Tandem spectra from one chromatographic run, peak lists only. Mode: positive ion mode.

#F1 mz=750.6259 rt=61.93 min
184.0731 ... 100
185.0766 ... 25
626.5833 ... 20
186.0774 ... 10
146.9813 ... 2
124.9996 ... 2

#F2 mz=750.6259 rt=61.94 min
183.9778 ... 100
184.9745 ... 28
626.6299 ... 25
185.9729 ... 9
364.2872 ... 6
387.2719 ... 4
390.2726 ... 3
732.6336 ... 3
609.7036 ... 2
707.6140 ... 2
392.3820 ... 1

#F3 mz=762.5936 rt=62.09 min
184.0062 ... 100
577.6052 ... 22
185.0065 ... 12
186.0002 ... 4
663.7336 ... 4
744.8176 ... 3
621.6612 ... 2
745.8574 ... 2
638.7022 ... 2
664.7095 ... 2
607.7625 ... 2
616.8123 ... 1
642.7786 ... 1
563.7265 ... 1

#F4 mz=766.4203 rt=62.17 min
184.0730 ... 100
164.0080 ... 37
723.5291 ... 29
120.9660 ... 27
146.9815 ... 26
668.4733 ... 16
707.4953 ... 15
603.5756 ... 10
279.2672 ... 10
625.5607 ... 10
95.0852 ... 7
293.2837 ... 7
307.2986 ... 6
145.9978 ... 6
583.5055 ... 5
135.1165 ... 5
561.5209 ... 4
97.1008 ... 4
121.1008 ... 4
455.2517 ... 4
264.2680 ... 4
109.1009 ... 4
469.2667 ... 4
321.3131 ... 4
185.0760 ... 3
643.5627 ... 3
176.9920 ... 3
441.2357 ... 3

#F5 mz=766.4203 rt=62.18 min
723.6001 ... 100
707.5574 ... 61
625.6259 ... 17
668.5321 ... 10
184.0234 ... 9
748.6857 ... 6
406.3981 ... 5
749.6324 ... 4
643.6434 ... 4
641.6509 ... 3
603.7214 ... 3
414.2961 ... 3
642.7578 ... 3
400.4024 ... 3
428.4961 ... 2
361.3475 ... 2
561.6315 ... 1
378.3391 ... 1
706.5681 ... 1
747.8397 ... 1
526.4807 ... 1
164.0069 ... 1
487.4454 ... 1
708.4596 ... 1

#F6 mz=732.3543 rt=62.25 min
732.3526 ... 100
184.0729 ... 98
99.0655 ... 1
654.5139 ... 1
409.3348 ... 1
216.1302 ... 1
270.8481 ... 1
288.9697 ... 1

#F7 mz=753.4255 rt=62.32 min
709.6132 ... 100
710.6816 ... 81
392.3529 ... 70
393.3342 ... 70
629.6542 ... 40
628.6833 ... 34
612.6711 ... 30
361.3564 ... 26
735.6527 ... 25
362.3362 ... 21
655.6500 ... 20
414.3482 ... 13
365.3091 ... 12
364.3224 ... 9
390.3300 ... 8
611.7303 ... 8
734.6599 ... 7
389.4616 ... 6
164.0480 ... 6
694.7232 ... 6
184.0340 ... 6
630.6184 ... 4
415.3557 ... 4
186.0944 ... 4
185.0991 ... 4
693.6558 ... 4
736.5591 ... 3
441.4539 ... 3

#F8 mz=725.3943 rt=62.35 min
351.3431 ... 100
708.3329 ... 55
333.3329 ... 25
340.0995 ... 24
707.1123 ... 6
349.9861 ... 2
237.2952 ... 1
179.2271 ... 1
249.2401 ... 1
705.7336 ... 1

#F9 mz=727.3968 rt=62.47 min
351.3879 ... 100
710.5162 ... 92
709.4198 ... 24
342.1917 ... 22
340.0406 ... 20
335.4051 ... 18
668.6810 ... 10
453.5479 ... 9
341.2441 ... 8
334.3944 ... 7
364.4371 ... 7
266.2991 ... 4
309.3502 ... 4
711.3021 ... 4
667.8174 ... 3
454.4455 ... 3
269.2936 ... 3
685.4191 ... 3
365.3616 ... 3
578.3839 ... 3
586.6666 ... 3
707.3691 ... 3
471.7887 ... 3
629.8307 ... 3
461.2578 ... 3
251.2023 ... 2
386.4203 ... 2
168.1904 ... 2

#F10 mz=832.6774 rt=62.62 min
474.4062 ... 100
446.3714 ... 56
814.6895 ... 20
359.2441 ... 14
789.6553 ... 13
387.3144 ... 12
773.6408 ... 11
691.7611 ... 10
633.6637 ... 10
472.4799 ... 9
647.6948 ... 9
420.3502 ... 9
183.9987 ... 6
355.0193 ... 5
670.8413 ... 5
669.8723 ... 3
709.6105 ... 3
413.3199 ... 3
815.6986 ... 3
745.6369 ... 2
649.6213 ... 2
788.7047 ... 2
824.2285 ... 2
772.5054 ... 1
281.1165 ... 1
774.6630 ... 1
503.2057 ... 1
796.6982 ... 1

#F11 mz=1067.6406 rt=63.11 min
843.3915 ... 100
787.3295 ... 50
899.4539 ... 41
955.5165 ... 17
731.2665 ... 13
675.2025 ... 2
693.2872 ... 2

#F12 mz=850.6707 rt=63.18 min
184.0731 ... 100
850.6722 ... 83
124.9996 ... 3
667.6210 ... 3
709.6097 ... 1

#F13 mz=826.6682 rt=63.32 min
685.6948 ... 100
183.9892 ... 78
627.5974 ... 24
767.7247 ... 11
725.5637 ... 4
808.7466 ... 3
684.6730 ... 3
766.5579 ... 3
185.0703 ... 3
221.9185 ... 2
783.5292 ... 2
641.7217 ... 2
686.6387 ... 2
407.3796 ... 2
768.6770 ... 2
664.8210 ... 1
643.6671 ... 1
186.0563 ... 1
420.3736 ... 1
605.7166 ... 1
796.6740 ... 1

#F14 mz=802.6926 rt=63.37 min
184.0730 ... 100
185.0766 ... 12
124.9996 ... 7
167.9795 ... 5
759.5259 ... 3
185.9899 ... 2
186.0772 ... 2
98.9837 ... 2
124.9374 ... 1
104.1067 ... 1

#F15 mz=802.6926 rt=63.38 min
184.0202 ... 100
184.9854 ... 17
784.8109 ... 10
661.6920 ... 5
783.7975 ... 4
759.6686 ... 3
186.1280 ... 2
603.6380 ... 2

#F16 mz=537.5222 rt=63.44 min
281.1798 ... 100
225.1480 ... 33
263.2232 ... 32
297.2375 ... 32
155.0379 ... 22
140.9758 ... 19
519.4305 ... 18
169.1308 ... 18
239.1682 ... 12
127.0381 ... 12
99.1120 ... 11
520.0976 ... 11
113.0221 ... 10
183.0959 ... 9
379.3707 ... 7
122.9807 ... 7
257.1908 ... 7
137.0771 ... 5
179.0562 ... 5
151.0599 ... 4
447.5106 ... 4
504.1021 ... 4
165.1674 ... 4
477.4148 ... 3
397.4428 ... 3
282.0802 ... 3
207.1855 ... 3
365.4181 ... 2

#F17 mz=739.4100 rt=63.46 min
365.3936 ... 100
722.4736 ... 35
347.3857 ... 28
340.0096 ... 22
618.7371 ... 17
721.8537 ... 17
592.7666 ... 16
640.6956 ... 15
614.6591 ... 14
619.7150 ... 14
615.6033 ... 8
641.7115 ... 8
593.6918 ... 7
720.6863 ... 5
680.7300 ... 4
470.3570 ... 3
679.6597 ... 2
441.3129 ... 2
591.6819 ... 2
442.3723 ... 2
498.5198 ... 2
639.7481 ... 1
308.3162 ... 1
378.3816 ... 1
681.7717 ... 1
719.3625 ... 1
600.8674 ... 1

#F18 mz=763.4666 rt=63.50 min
184.0729 ... 100
185.0764 ... 12
322.0141 ... 6
283.0478 ... 4
149.0448 ... 4
95.0852 ... 4
186.0771 ... 4
343.0153 ... 3
284.0473 ... 3
281.0507 ... 3
97.1007 ... 3
301.0584 ... 3
109.1008 ... 3
300.0608 ... 2
417.0334 ... 2
151.0419 ... 2
344.0158 ... 2
123.1161 ... 2
282.0513 ... 2
223.0805 ... 2
124.9997 ... 2
299.0609 ... 2
418.0340 ... 2
362.0252 ... 2
302.0596 ... 2
147.0650 ... 2
111.1162 ... 2
361.0246 ... 1

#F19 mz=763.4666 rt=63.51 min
407.4091 ... 100
183.9956 ... 44
389.4616 ... 40
746.4911 ... 28
322.0150 ... 24
506.1735 ... 22
283.0210 ... 19
508.1697 ... 17
507.1539 ... 16
505.1749 ... 13
745.7487 ... 13
284.0645 ... 13
432.1537 ... 12
431.1878 ... 11
282.0500 ... 11
621.7040 ... 9
281.0790 ... 8
433.1683 ... 7
434.2063 ... 7
639.6655 ... 7
622.6878 ... 6
285.0446 ... 6
185.0080 ... 5
504.2509 ... 5
578.7238 ... 5
665.6490 ... 5
357.1194 ... 4
344.1631 ... 4

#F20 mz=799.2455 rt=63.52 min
739.6533 ... 100
184.0484 ... 91
740.7104 ... 20
657.7158 ... 14
738.7274 ... 12
781.8700 ... 7
658.7338 ... 7
780.9048 ... 6
615.7012 ... 4
185.0646 ... 4
755.7142 ... 3
618.7090 ... 3
422.4434 ... 2
591.8004 ... 2
755.0416 ... 2
735.8122 ... 2
406.4575 ... 2
613.7106 ... 2
711.8228 ... 2
502.5125 ... 2
593.9102 ... 2
222.1341 ... 2
459.4162 ... 2
599.6953 ... 2
790.4534 ... 2
614.6656 ... 2
617.8630 ... 2
636.6008 ... 1

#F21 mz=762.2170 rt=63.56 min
184.0732 ... 100
185.0767 ... 11
283.0482 ... 11
281.0509 ... 9
343.0147 ... 8
417.0346 ... 8
301.0591 ... 8
149.0446 ... 7
282.0510 ... 7
299.0614 ... 7
357.0670 ... 6
221.0841 ... 6
419.0320 ... 5
361.0259 ... 5
300.0617 ... 5
431.0865 ... 5
418.0338 ... 5
223.0811 ... 5
222.0850 ... 4
341.0162 ... 3
147.0654 ... 3
433.0875 ... 3
342.0179 ... 3
151.0417 ... 3
225.0440 ... 3
359.0325 ... 3
356.0705 ... 3
284.0484 ... 3

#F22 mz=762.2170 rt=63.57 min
620.6627 ... 100
282.9904 ... 91
183.9840 ... 91
507.1292 ... 84
505.1614 ... 80
506.1511 ... 67
281.0291 ... 63
431.1167 ... 60
282.0046 ... 46
621.6977 ... 37
433.1132 ... 35
432.1224 ... 29
284.0157 ... 25
430.1190 ... 22
504.1721 ... 22
429.0865 ... 18
357.0865 ... 17
285.0463 ... 16
343.0271 ... 14
745.1308 ... 12
301.0321 ... 12
299.0040 ... 11
421.4328 ... 11
743.8539 ... 10
184.9633 ... 10
341.9612 ... 10
341.0710 ... 9
619.7042 ... 9

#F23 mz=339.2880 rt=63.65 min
265.2258 ... 100
247.2866 ... 49
135.0179 ... 21
95.0348 ... 20
109.1120 ... 18
149.0519 ... 17
121.0027 ... 17
81.0423 ... 14
97.0560 ... 12
321.3596 ... 11
163.0871 ... 11
123.0952 ... 9
151.1462 ... 8
111.0609 ... 8
191.1786 ... 7
125.0207 ... 6
137.0859 ... 6
177.1563 ... 6
165.1125 ... 5
139.0591 ... 5
283.3028 ... 5
195.1891 ... 5
167.1313 ... 4
93.0446 ... 4
107.1003 ... 3
153.1307 ... 3
181.1730 ... 2
285.3109 ... 2

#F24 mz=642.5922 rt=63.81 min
625.6488 ... 100
624.6371 ... 90
607.6851 ... 40
340.3555 ... 35
369.3225 ... 23
341.2738 ... 22
342.3499 ... 21
343.3566 ... 20
537.5911 ... 18
339.3870 ... 12
383.3509 ... 12
355.3090 ... 11
397.3236 ... 10
606.7168 ... 8
584.5751 ... 8
600.5870 ... 7
264.3305 ... 6
582.5375 ... 5
597.5582 ... 5
425.5113 ... 4
229.0874 ... 4
571.5335 ... 4
569.8675 ... 4
523.6348 ... 3
267.2560 ... 3
530.5245 ... 3
475.4369 ... 3
467.5703 ... 3

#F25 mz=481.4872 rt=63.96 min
426.5244 ... 100
427.4881 ... 28
406.4787 ... 18
407.4674 ... 5
388.4472 ... 4
408.4715 ... 4
405.4637 ... 2
389.4775 ... 2

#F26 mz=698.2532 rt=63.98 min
221.0840 ... 100
225.0426 ... 72
149.0446 ... 54
281.0507 ... 46
239.0947 ... 32
299.0612 ... 30
207.0321 ... 27
147.0654 ... 20
295.1023 ... 10
167.0554 ... 7
209.0111 ... 7
355.0691 ... 6
311.2939 ... 5
285.0097 ... 4
312.2981 ... 4
341.0164 ... 3
266.9975 ... 2
369.1203 ... 2
227.0217 ... 2
359.0257 ... 2
265.0213 ... 1

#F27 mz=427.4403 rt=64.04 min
315.3159 ... 100
343.3891 ... 87
287.3077 ... 78
329.3774 ... 77
301.3206 ... 67
269.1990 ... 66
286.2891 ... 61
314.3550 ... 59
272.2888 ... 58
300.3484 ... 53
407.4829 ... 53
258.2897 ... 52
273.3031 ... 51
259.2080 ... 45
328.3761 ... 43
230.2587 ... 41
244.2596 ... 39
245.2241 ... 37
371.4403 ... 34
216.1693 ... 33
409.3827 ... 30
342.3994 ... 28
229.2080 ... 28
215.2629 ... 26
202.1152 ... 26
257.2650 ... 25
238.2213 ... 24
295.3077 ... 24

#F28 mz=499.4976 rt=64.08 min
480.6977 ... 100
482.4808 ... 67
426.5133 ... 31
439.3964 ... 29
425.3049 ... 24
479.6733 ... 20
441.3965 ... 16
367.3318 ... 15
490.8436 ... 15
411.3446 ... 13
456.5158 ... 11
483.4138 ... 11
309.2453 ... 11
477.4540 ... 10
269.0656 ... 9
383.4600 ... 9
463.4528 ... 9
296.1527 ... 9
271.2690 ... 8
449.4344 ... 8
295.3393 ... 8
379.3947 ... 7
401.4167 ... 7
455.5572 ... 7
369.3013 ... 7
384.2988 ... 7
402.3167 ... 7
413.5035 ... 7

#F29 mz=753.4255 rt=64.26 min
379.3781 ... 100
736.4282 ... 31
361.4148 ... 30
339.9902 ... 21
735.7864 ... 11
734.4786 ... 3
265.1429 ... 1

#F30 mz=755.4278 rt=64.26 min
379.4682 ... 100
381.4193 ... 77
738.3523 ... 61
342.1507 ... 15
340.1104 ... 13
736.9626 ... 10
341.1388 ... 8
736.1043 ... 5
396.6908 ... 3
695.7126 ... 3
277.2189 ... 3
265.2892 ... 2
397.6776 ... 2
610.7378 ... 2
251.2674 ... 2
393.4376 ... 1
711.6480 ... 1
718.8293 ... 1

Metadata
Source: Homo sapiens
Acquired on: LTQ Orbitrap Velos
This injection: treatment: MERS-CoV delta16 mutant infection; material: Calu-3 2B4 cells; time: 3 hours; method: lipidomics, positive mode
Project: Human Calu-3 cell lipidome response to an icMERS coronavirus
